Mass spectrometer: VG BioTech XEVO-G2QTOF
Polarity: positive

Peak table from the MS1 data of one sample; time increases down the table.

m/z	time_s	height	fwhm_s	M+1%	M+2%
129.062	58	4.3e2	2	-	-
150.078	58	4.2e2	1	-	-
109.028	58	4.0e2	3	-	-
305.134	58	3.6e2	1	-	-
91.038	58	3.3e2	1	-	-
97.029	58	8.4e2	4	-	-
279.048	58	8.0e2	3	-	-
301.111	58	6.1e2	1	-	-
134.045	58	5.5e2	1	-	-
112.052	58	5.0e2	0	-	-
478.008	58	4.2e2	1	-	-
187.108	58	3.6e2	2	-	-
344.130	58	3.4e2	1	-	-
118.033	59	8.1e2	3	-	-
397.057	59	6.4e2	1	-	-
246.061	59	5.2e2	4	-	-
247.057	59	5.2e2	1	-	-
87.026	59	4.1e2	3	-	-
129.037	59	3.9e2	2	-	-
539.145	59	3.8e2	2	-	-
162.077	59	8.7e2	2	-	-
613.155	59	5.5e2	1	-	-
112.075	59	5.1e2	2	-	-
409.115	59	5.0e2	1	-	-
664.112	59	4.3e2	2	-	-
329.117	59	4.2e2	2	-	-
383.087	59	4.0e2	1	-	-
382.033	59	3.9e2	2	-	-
99.044	59	3.8e2	2	-	-
474.168	59	3.7e2	2	-	-
225.015	59	3.7e2	1	-	-
482.106	59	3.6e2	1	-	-
101.023	59	3.3e2	1	-	-
118.077	59	3.3e2	1	-	-
123.056	59	3.2e2	2	-	-
348.069	59	9.0e2	3	-	-
555.146	59	4.7e2	1	-	-
569.158	59	4.5e2	1	-	-
178.038	59	3.8e2	1	-	-
633.129	59	3.7e2	1	-	-
490.171	59	3.6e2	2	-	-
476.001	59	8.9e2	1	-	-
146.093	59	7.5e2	3	-	-
250.017	59	7.0e2	1	-	-
152.057	59	6.7e2	2	-	-
408.120	59	6.2e2	2	-	-
228.048	59	3.8e2	1	-	-
227.065	59	3.5e2	2	-	-
383.080	59	5.4e2	1	-	-
834.088	59	8.4e2	1	-	-
250.014	59	7.3e2	3	-	-
455.130	59	5.4e2	1	-	-
238.036	59	4.8e2	2	-	-
478.013	59	4.7e2	1	-	-
255.107	59	4.6e2	1	-	-
98.060	59	4.0e2	3	-	-
585.113	59	3.6e2	1	-	-
136.062	59	8.6e2	3	-	-
325.077	59	7.2e2	2	-	-
441.095	59	6.1e2	1	-	-
313.138	59	5.2e2	1	-	-
333.137	59	4.2e2	1	-	-
150.053	59	3.2e2	1	-	-
312.131	59	7.2e2	1	-	-
473.173	59	3.6e2	1	-	-
553.148	59	9.0e2	1	-	-
130.032	60	6.9e2	3	-	-
174.076	60	5.2e2	1	-	-
613.162	60	5.2e2	1	-	-
312.135	60	6.4e2	1	-	-
229.155	60	5.8e2	2	-	-
143.034	60	4.5e2	1	-	-
129.054	60	4.3e2	3	-	-
118.030	60	4.1e2	1	-	-
543.119	60	6.1e2	1	-	-
398.054	60	5.8e2	2	-	-
133.053	60	3.9e2	1	-	-
215.137	60	5.3e2	1	-	-
391.125	60	8.1e2	1	-	-
491.974	60	6.0e2	2	-	-
225.018	60	3.7e2	2	-	-
460.203	60	5.4e2	1	-	-
146.063	60	4.9e2	3	-	-
146.049	60	3.4e2	1	-	-
503.148	60	3.2e2	2	-	-
372.112	60	8.5e2	1	-	-
241.154	60	7.3e2	2	-	-
325.117	60	6.2e2	1	-	-
410.078	60	3.8e2	1	-	-
173.140	60	7.8e2	2	-	-
128.071	60	5.6e2	3	-	-
115.039	60	5.5e2	2	-	-
299.117	60	5.0e2	1	-	-
360.106	60	3.5e2	0	-	-
382.076	60	3.2e2	1	-	-
307.081	61	6.5e2	1	-	-
174.078	61	5.1e2	1	-	-
476.004	61	3.7e2	1	-	-
398.059	61	3.5e2	1	-	-
184.071	61	5.5e2	2	-	-
360.096	61	4.9e2	1	-	-
491.960	61	3.3e2	1	-	-
286.923	61	3.2e2	2	-	-
98.985	61	7.0e2	4	-	-
173.137	61	4.6e2	1	-	-
184.074	61	4.5e2	1	-	-
119.090	61	4.2e2	1	-	-
299.121	61	3.7e2	2	-	-
745.146	61	3.3e2	2	-	-
146.045	61	3.2e2	2	-	-
169.036	61	5.4e2	3	-	-
181.046	61	4.1e2	1	-	-
256.132	61	3.6e2	2	-	-
310.097	61	6.9e2	1	-	-
745.133	61	3.3e2	2	-	-
189.039	61	7.1e2	4	-	-
359.096	61	3.3e2	1	-	-
104.108	62	3.3e2	1	-	-
169.033	62	3.3e2	1	-	-
381.072	62	6.0e2	1	-	-
268.105	62	4.0e2	1	-	-
207.046	62	3.2e2	2	-	-
322.971	62	7.5e2	2	-	-
307.080	62	4.7e2	1	-	-
277.974	62	8.3e2	3	-	-
234.017	62	6.0e2	1	-	-
234.024	63	4.7e2	1	-	-
184.072	63	4.7e2	0	-	-
286.924	63	3.2e2	2	-	-
198.044	65	4.6e2	2	-	-
235.093	65	3.4e2	2	-	-
184.077	65	3.5e2	3	-	-
263.090	65	7.8e2	2	-	-
179.052	65	4.7e2	1	-	-
98.984	65	6.0e2	5	-	-
411.008	66	3.6e2	0	-	-
235.093	66	3.3e2	3	-	-
212.054	66	4.0e2	1	-	-
277.970	67	5.1e2	1	-	-
322.977	67	3.4e2	1	-	-
160.060	68	3.2e2	1	-	-
127.039	68	4.5e2	1	-	-
263.088	68	8.3e2	5	-	-
162.020	68	4.4e2	1	-	-
115.040	68	3.4e2	1	-	-
177.038	68	6.9e2	1	-	-
322.971	68	4.8e2	2	-	-
286.925	68	4.4e2	2	-	-
157.018	68	3.7e2	1	-	-
277.973	69	8.8e2	3	-	-
157.014	69	6.2e2	4	16	-
358.107	69	3.7e2	2	-	-
322.967	70	3.9e2	1	-	-
141.962	70	5.0e2	1	-	-
119.028	70	4.2e2	1	-	-
248.973	70	4.0e2	1	-	-
147.030	70	3.8e2	1	-	-
189.040	70	3.3e2	4	-	-
133.031	70	3.3e2	4	-	-
98.985	70	3.9e2	2	-	-
248.970	70	3.5e2	2	-	-
364.980	71	3.4e2	1	-	-
130.052	71	7.0e2	1	-	-
119.027	71	4.5e2	1	-	-
157.012	71	5.1e2	2	-	-
157.014	72	5.1e2	4	-	-
162.022	72	3.4e2	1	-	-
229.949	73	4.9e2	3	-	-
150.059	73	3.7e2	1	-	-
141.959	73	8.7e2	3	-	-
124.039	74	7.2e2	4	-	-
229.950	74	5.5e2	1	-	-
179.047	74	5.6e2	3	-	-
177.041	74	8.6e2	1	-	-
72.081	75	4.9e2	1	-	-
133.029	75	3.5e2	0	-	-
213.062	76	3.5e2	1	-	-
136.060	76	3.5e2	2	-	-
157.013	76	4.0e2	2	-	-
214.057	76	3.9e2	1	-	-
263.089	76	3.6e2	2	-	-
158.965	77	3.3e2	1	-	-
152.056	77	4.2e2	1	-	-
135.945	77	4.4e2	2	-	-
158.961	78	7.3e2	4	13	-
196.063	78	4.4e2	1	-	-
152.058	78	3.3e2	0	-	-
128.950	78	3.4e2	1	-	-
263.085	79	4.1e2	1	-	-
186.958	79	3.5e2	1	-	-
118.089	79	3.3e2	1	-	-
130.084	79	5.0e2	1	-	-
196.068	79	3.5e2	2	-	-
133.034	79	6.4e2	1	-	-
130.048	80	5.1e2	1	-	-
196.061	80	4.5e2	1	-	-
113.963	80	4.0e2	3	-	-
263.088	80	3.7e2	1	-	-
135.948	80	3.3e2	1	-	-
157.013	80	3.3e2	1	-	-
